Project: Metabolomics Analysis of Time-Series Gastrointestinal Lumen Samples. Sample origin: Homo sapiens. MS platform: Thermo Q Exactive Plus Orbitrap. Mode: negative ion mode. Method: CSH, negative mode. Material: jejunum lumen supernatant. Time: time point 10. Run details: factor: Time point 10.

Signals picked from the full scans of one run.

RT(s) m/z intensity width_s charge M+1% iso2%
622 434.9797 1.2e5 7 - - -
623 284.9895 4.5e5 195 - - -
623 137.0259 2.3e5 7 - - -
623 213.0891 1.6e5 3 - - -
623 119.0235 1.2e5 6 - - -
624 139.0055 4.7e5 4 - - -
624 224.0222 2.4e5 7 - - -
624 286.1107 1.8e5 3 - - -
624 463.0112 1.9e5 5 - - -
625 214.0790 9.6e5 114 1 7 -
625 143.1062 4.9e5 137 - - -
625 388.0285 1.5e5 4 - - -
626 212.1335 1.0e6 3 - - -
626 227.2006 1.3e5 3 - - -
626 416.9521 1.2e5 2 - - -
627 143.0196 3.5e5 6 - - -
627 135.0342 2.7e5 2 - - -
627 126.0908 1.5e5 10 - - -
627 217.0066 1.1e5 4 - - -
628 159.9775 1.3e5 8 - - -
628 418.9661 1.6e5 2 - - -
629 212.9269 2.4e5 1 - - -
630 212.1262 4.2e5 1 - - -
630 379.2675 1.9e5 6 - - -
630 256.0821 1.6e5 4 - - -
630 819.6382 2.1e5 3 1 68 -
630 577.4133 1.7e5 4 - - -
630 256.9563 1.4e5 2 - - -
630 334.9495 1.3e5 8 - - -
631 430.9678 1.3e5 3 - - -
631 146.0232 1.2e5 4 - - -
631 128.0031 2.1e5 10 - - -
632 137.0259 2.5e5 3 - - -
632 891.6775 2.0e5 3 - - -
632 322.9476 1.5e5 10 - - -
632 245.0669 1.4e5 6 - - -
632 507.3733 2.7e5 10 - - -
632 121.0279 2.0e5 3 - - -
632 337.2352 1.4e5 3 - - -
632 482.3320 1.3e5 8 - - -
634 214.0800 9.6e5 5 1 7 -
634 143.0196 3.4e5 8 - - -
634 137.0259 2.7e5 2 - - -
635 212.0516 1.9e5 4 - - -
635 430.9674 1.6e5 3 - - -
636 405.3026 1.3e5 6 - - -
636 154.9947 1.3e5 12 - - -
636 316.9768 1.1e5 6 - - -
637 208.9335 1.8e5 3 - - -
637 277.0274 1.3e5 7 - - -
637 213.1328 1.3e5 3 - - -
637 148.1116 1.6e5 7 - - -
638 212.9268 3.3e5 3 - - -
638 211.2257 3.2e5 3 - - -
638 332.9946 1.7e5 3 - - -
638 217.0380 1.3e5 22 - - -
638 176.9823 2.0e5 4 - - -
638 374.0128 1.9e5 2 - - -
638 213.0204 1.5e5 8 - - -
638 383.1737 1.5e5 3 - - -
639 137.0259 2.6e5 9 - - -
639 434.9799 1.3e5 7 - - -
639 135.0343 2.8e5 5 - - -
639 418.9117 1.2e5 18 - - -
639 212.1340 7.6e5 3 - - -
639 199.1692 1.5e5 3 - - -
639 892.6796 1.4e5 7 - - -
640 186.1123 2.1e5 8 - - -
641 212.0200 1.1e6 4 - - -
641 382.9142 1.3e5 11 - - -
642 254.9600 5.9e5 178 - - -
642 300.0085 1.4e5 2 - - -
642 468.9685 1.3e5 11 - - -
642 143.0697 1.3e5 5 - - -
642 445.3527 1.2e5 13 - - -
642 412.9651 1.4e5 7 - - -
642 482.3316 1.3e5 5 - - -
643 212.0991 2.3e5 6 - - -
643 212.0147 1.2e6 6 - - -
644 135.0343 2.2e5 3 - - -
644 213.0891 1.8e5 5 - - -
644 212.1268 7.7e5 6 - - -
644 218.9624 1.3e5 4 - - -
644 215.0809 1.2e5 6 - - -
645 414.9976 1.4e5 5 - - -
645 212.1334 9.7e5 5 - - -
646 141.0227 2.5e5 3 - - -
647 163.1113 2.4e5 4 - - -
648 135.0343 2.5e5 8 - - -
648 213.0222 1.6e5 3 - - -
648 213.1345 1.6e5 7 - - -
648 430.9677 1.3e5 16 - - -
649 262.9263 1.3e5 7 - - -
649 427.0173 1.9e5 4 - - -
649 493.3569 1.1e5 5 - - -
650 396.9295 1.9e5 10 - - -
650 245.0670 1.4e5 4 - - -
650 212.1027 1.2e5 6 - - -
650 192.9571 1.5e5 4 - - -
651 236.9704 4.8e5 196 - - -
651 141.0459 3.2e5 9 - - -
652 212.0962 2.9e5 6 - - -
652 156.9795 1.9e5 4 - - -
652 240.9445 1.7e5 12 - - -
652 302.0877 1.4e5 3 - - -
652 508.9351 2.3e5 4 - - -
652 316.9835 2.0e5 5 - - -
652 242.9846 1.3e5 3 - - -
653 396.9702 1.3e5 3 - - -
653 672.4144 1.2e5 7 - - -
653 341.1265 1.2e5 8 - - -
653 137.0259 2.3e5 6 - - -
653 439.2823 2.1e5 4 1 25 -
653 212.0485 2.1e5 4 - - -
653 337.2351 1.6e5 4 - - -
653 274.1803 1.4e5 3 - - -
654 276.9421 2.6e5 23 - - -
654 300.1255 1.7e5 4 - - -
654 363.2561 1.6e5 4 - - -
654 239.0947 1.5e5 3 - - -
654 196.0238 1.4e5 8 - - -
654 143.1062 5.3e5 33 - - -
655 507.3733 4.5e5 10 - - -
655 379.2675 3.1e5 8 - - -
655 420.3218 2.8e5 9 - - -
655 284.2668 2.8e5 7 - - -
655 933.7243 2.7e5 8 1 76 28
655 450.3135 2.6e5 10 - - -
655 619.4600 2.3e5 7 - - -
655 359.1524 2.0e5 4 - - -
655 365.2663 1.8e5 2 - - -
655 705.5508 1.8e5 5 - - -
655 1001.8050 1.6e5 4 1 50 -
655 404.9506 1.5e5 9 - - -
655 310.9014 1.5e5 6 - - -
655 805.6224 1.5e5 5 - - -
655 139.0055 5.4e5 4 - - -
655 891.6770 4.7e5 5 - - -
655 211.2265 2.6e5 4 - - -
655 820.6411 2.5e5 6 1 58 -
655 212.9262 2.4e5 4 - - -
655 465.3239 2.2e5 6 - - -
655 227.2007 1.5e5 13 - - -
655 486.8980 1.3e5 3 - - -
655 212.0517 2.4e5 25 - - -
655 121.0279 2.2e5 5 - - -
656 262.0201 2.3e5 23 - - -
656 777.5907 1.9e5 8 - - -
656 213.0890 1.8e5 8 - - -
656 405.3028 1.8e5 7 - - -
656 297.1520 1.6e5 9 - - -
656 391.3172 1.3e5 4 - - -
656 214.0802 9.1e5 3 - - -
657 159.9741 4.1e5 109 - - -
657 157.0855 2.1e5 3 - - -
657 272.0952 1.6e5 20 - - -
657 831.6568 1.3e5 16 - - -
657 274.9707 1.3e5 4 - - -
658 155.0002 9.1e5 261 - - -
658 344.1344 3.8e5 67 - - -
658 577.4130 2.7e5 7 1 25 -
658 137.0260 2.1e5 3 - - -
658 492.3607 5.2e5 26 - - -
658 819.6380 3.4e5 6 - - -
658 892.6793 2.5e5 4 1 33 -
658 394.2867 2.0e5 8 - - -
658 256.0820 1.9e5 5 - - -
658 409.2434 1.6e5 9 - - -
658 135.0343 2.6e5 8 - - -
658 370.2428 1.6e5 9 - - -
659 140.9845 3.8e5 11 - - -
660 212.0959 2.8e5 7 - - -
660 141.0453 3.2e5 12 - - -
660 213.1328 1.6e5 7 - - -
661 215.0810 1.1e5 6 - - -
661 366.9924 3.6e5 152 - - -
661 300.9111 1.7e5 4 - - -
662 141.0227 2.6e5 2 - - -
662 358.9450 3.4e5 46 - - -
662 482.9843 2.2e5 4 - - -
662 483.3264 1.8e5 9 - - -
662 403.3056 1.3e5 3 - - -
662 159.9775 1.1e5 5 - - -
662 867.6353 1.1e5 2 - - -
663 418.9117 1.6e5 15 - - -
663 226.0534 1.3e5 5 - - -
663 486.8996 1.2e5 3 - - -
664 212.0203 1.2e6 2 - - -
664 212.9273 3.3e5 2 - - -
664 211.2261 2.9e5 7 - - -
664 434.9796 1.3e5 4 - - -
664 466.9721 1.2e5 20 - - -
664 892.6801 2.6e5 5 1 29 -
664 877.6617 1.4e5 11 1 38 -
665 352.9768 1.4e5 2 - - -
665 141.0089 2.8e5 37 - - -
665 819.6387 2.5e5 4 - - -
666 141.0217 2.7e5 3 - - -
666 439.2824 2.4e5 7 - - -
666 213.0216 1.5e5 7 - - -
666 212.0143 1.0e6 1 - - -
667 494.9194 1.3e5 4 - - -
667 278.9379 1.3e5 11 - - -
668 381.0081 6.8e5 87 - - -
668 143.1062 5.3e5 12 - - -
668 373.0457 2.9e5 6 - - -
668 394.2865 2.2e5 4 - - -
668 292.8906 2.0e5 2 - - -
668 705.5516 1.5e5 7 - - -
668 412.9166 1.4e5 3 - - -
668 141.0104 2.5e5 6 - - -
669 291.0429 3.6e5 106 - - -
669 334.9494 1.5e5 4 - - -
669 537.0151 3.4e5 3 - - -
669 427.0174 2.5e5 7 - - -
669 128.0031 2.2e5 18 - - -
669 344.9293 2.2e5 18 - - -
669 240.9445 1.8e5 6 - - -
669 262.9264 1.4e5 6 - - -
670 440.9477 2.0e5 7 - - -
670 213.1351 1.8e5 3 - - -
670 266.9621 1.8e5 4 - - -
670 116.9709 5.0e5 49 - - -
671 232.9783 1.8e5 2 - - -
671 212.0147 1.2e6 4 - - -
671 418.9659 1.7e5 5 - - -
672 212.0995 1.9e5 19 - - -
672 382.9141 1.3e5 7 - - -
673 262.9754 1.9e5 8 - - -
674 336.9088 1.5e5 3 - - -
674 141.0217 3.0e5 7 - - -
674 248.9960 2.1e5 5 - - -
674 448.9954 1.9e5 3 - - -
675 213.0891 1.7e5 7 - - -
675 316.9835 2.4e5 13 - - -
675 234.9199 1.5e5 14 - - -
675 511.0157 1.4e5 4 - - -
676 933.7244 2.4e5 4 - - -
676 163.1114 2.3e5 9 - - -
676 148.1117 1.5e5 5 - - -
676 215.0811 1.4e5 3 - - -
676 224.0222 2.9e5 10 - - -
676 212.0959 2.5e5 16 - - -
677 116.9709 4.8e5 9 - - -
677 465.3242 2.1e5 5 - - -
677 208.9336 1.5e5 4 - - -
677 777.5905 1.4e5 3 - - -
677 137.0259 2.6e5 3 - - -
677 135.0341 2.4e5 2 - - -
677 176.9824 2.3e5 6 - - -
679 116.9269 2.1e5 3 - - -
679 196.0238 1.6e5 14 - - -
679 245.0672 1.4e5 5 - - -
679 262.9263 1.2e5 8 - - -
679 212.0998 2.4e5 6 - - -
679 412.9654 1.4e5 2 - - -
679 274.9708 1.2e5 10 - - -
680 494.9197 1.4e5 9 - - -
680 212.1269 9.3e5 3 - - -
681 141.0516 3.9e5 11 - - -
681 115.9191 2.0e5 5 - - -
681 227.2007 1.4e5 16 - - -
681 143.0196 3.7e5 47 - - -
681 212.0517 2.4e5 9 - - -
682 455.0489 1.4e5 5 - - -
682 396.9703 1.2e5 11 - - -
682 497.0006 1.7e5 3 - - -
682 347.0103 1.6e5 4 - - -
683 116.9708 4.5e5 5 - - -
683 135.0344 2.4e5 7 - - -
683 819.6376 2.9e5 5 1 52 -
683 388.0284 2.9e5 14 - - -
683 359.1525 2.0e5 5 - - -
683 352.9768 1.6e5 5 - - -
683 331.0355 1.4e5 5 - - -
683 777.5901 1.3e5 2 - - -
683 391.3169 1.1e5 4 - - -
684 171.1377 2.4e5 8 - - -
684 336.9632 2.8e5 33 - - -
684 215.0810 1.5e5 3 - - -
684 705.5515 1.4e5 7 - - -
684 429.0127 1.4e5 6 - - -
685 213.1346 1.7e5 10 - - -
685 141.0459 3.4e5 16 - - -
685 213.0889 1.9e5 5 - - -
685 577.4129 1.8e5 7 - - -
686 507.3727 3.8e5 13 - - -
686 933.7238 2.8e5 4 - - -
686 156.9796 1.8e5 4 - - -
686 405.3025 1.6e5 6 - - -
686 509.0201 1.4e5 2 - - -
686 420.3217 2.1e5 8 - - -
686 235.9785 1.1e5 7 - - -
686 186.1124 2.1e5 4 - - -
686 440.9478 1.9e5 3 - - -
686 482.3317 1.8e5 5 - - -
686 480.9880 1.5e5 4 - - -
686 332.2699 1.3e5 2 - - -
686 159.1013 1.3e5 8 - - -
686 146.0232 1.2e5 6 - - -
687 482.9843 1.9e5 3 - - -
687 934.7268 1.7e5 5 - - -
687 620.4606 1.4e5 2 - - -
687 209.0033 1.0e6 145 - - -
687 358.9939 9.9e5 111 1 12 -
687 139.0055 5.3e5 12 - - -
687 212.1007 2.0e5 3 - - -
687 417.3208 1.2e5 6 - - -
688 141.0517 4.4e5 7 - - -
688 181.0080 2.5e5 6 - - -
688 148.1116 1.7e5 9 - - -
688 384.9699 1.6e5 2 - - -
689 234.9200 1.2e5 7 - - -
689 143.0196 4.1e5 15 - - -
689 141.0227 2.3e5 2 - - -
690 350.9623 1.2e5 1 - - -
690 1001.8047 1.3e5 3 - - -
691 118.9680 2.2e5 10 - - -
691 157.0104 1.4e5 9 - - -
691 127.0361 1.3e5 10 - - -
691 212.0961 2.6e5 22 - - -
691 310.9012 1.3e5 13 - - -
691 294.1784 1.3e5 4 - - -
691 494.9681 1.2e5 4 - - -
691 141.0097 2.8e5 18 - - -
691 418.9662 1.4e5 3 - - -
692 330.9990 5.2e5 88 - - -
692 212.9263 2.8e5 6 - - -
692 211.2263 2.4e5 7 - - -
692 263.0117 2.4e5 26 - - -
692 240.9446 1.6e5 8 - - -
692 468.9686 1.5e5 11 - - -
692 141.0516 3.5e5 3 - - -
692 511.0157 1.5e5 5 - - -
693 332.9947 2.1e5 6 - - -
693 159.9774 1.4e5 4 - - -
693 444.9833 1.3e5 4 - - -
693 469.0276 7.0e5 45 1 12 -
693 550.9725 1.4e5 3 - - -
694 212.0144 1.0e6 6 1 13 -
694 116.9709 5.5e5 19 - - -
694 345.0145 4.3e5 55 - - -
694 387.0616 2.3e5 6 - - -
694 551.0308 2.0e5 5 - - -
694 445.3525 1.9e5 2 - - -
694 440.9964 6.0e5 80 - - -
694 522.9996 3.0e5 8 - - -
694 394.2866 1.8e5 4 - - -
694 212.0482 1.7e5 17 - - -
695 214.0800 8.5e5 4 1 9 -
695 143.9899 1.5e5 9 - - -
695 564.9874 1.5e5 9 - - -
695 302.0878 1.4e5 3 - - -
696 135.0341 2.8e5 4 - - -
696 373.0456 2.2e5 7 - - -
696 508.9839 2.2e5 11 - - -
697 213.1346 1.8e5 17 - - -
697 495.0045 1.3e5 18 - - -
698 414.9976 1.7e5 3 - - -
698 137.0259 2.4e5 3 - - -
699 413.0018 3.7e5 23 - - -
699 469.2644 3.5e5 64 - - -
699 348.9650 3.1e5 34 - - -
699 430.9677 1.9e5 4 - - -
699 416.9523 1.7e5 4 - - -
699 210.9305 1.4e5 4 - - -
699 286.9109 1.3e5 5 - - -
699 362.9807 3.3e5 25 - - -
699 280.9777 3.1e5 8 - - -
699 463.0112 2.6e5 5 - - -
699 306.0256 3.8e5 90 - - -
699 316.9835 2.0e5 9 - - -
699 198.9743 1.5e5 5 - - -
700 137.0259 1.7e5 5 - - -
700 234.9200 1.3e5 11 - - -
700 135.0344 2.6e5 7 - - -
701 455.0123 8.2e5 70 1 17 -
701 215.0034 4.0e5 97 - - -
701 118.9680 2.2e5 3 - - -
701 192.9572 1.9e5 8 - - -
701 266.9624 1.8e5 5 - - -
701 277.0274 1.4e5 17 - - -
702 305.0585 6.3e5 98 - - -
702 325.1833 3.6e5 14 - - -
702 292.0099 2.2e5 3 - - -
702 154.9947 1.6e5 4 - - -
702 482.3321 1.5e5 5 - - -
702 427.0172 2.5e5 10 - - -
702 211.2269 2.2e5 4 - - -
702 212.9259 2.2e5 3 - - -
703 398.9854 2.4e5 17 - - -
703 374.0130 2.4e5 6 - - -
703 300.0086 1.6e5 8 - - -
703 368.2460 3.7e5 9 - - -
703 497.0004 2.3e5 3 - - -
703 445.2203 2.2e5 4 - - -
703 1001.8041 1.8e5 5 - - -
703 141.0442 1.7e5 5 - - -
703 409.2434 1.7e5 4 - - -
703 297.1522 1.6e5 3 - - -
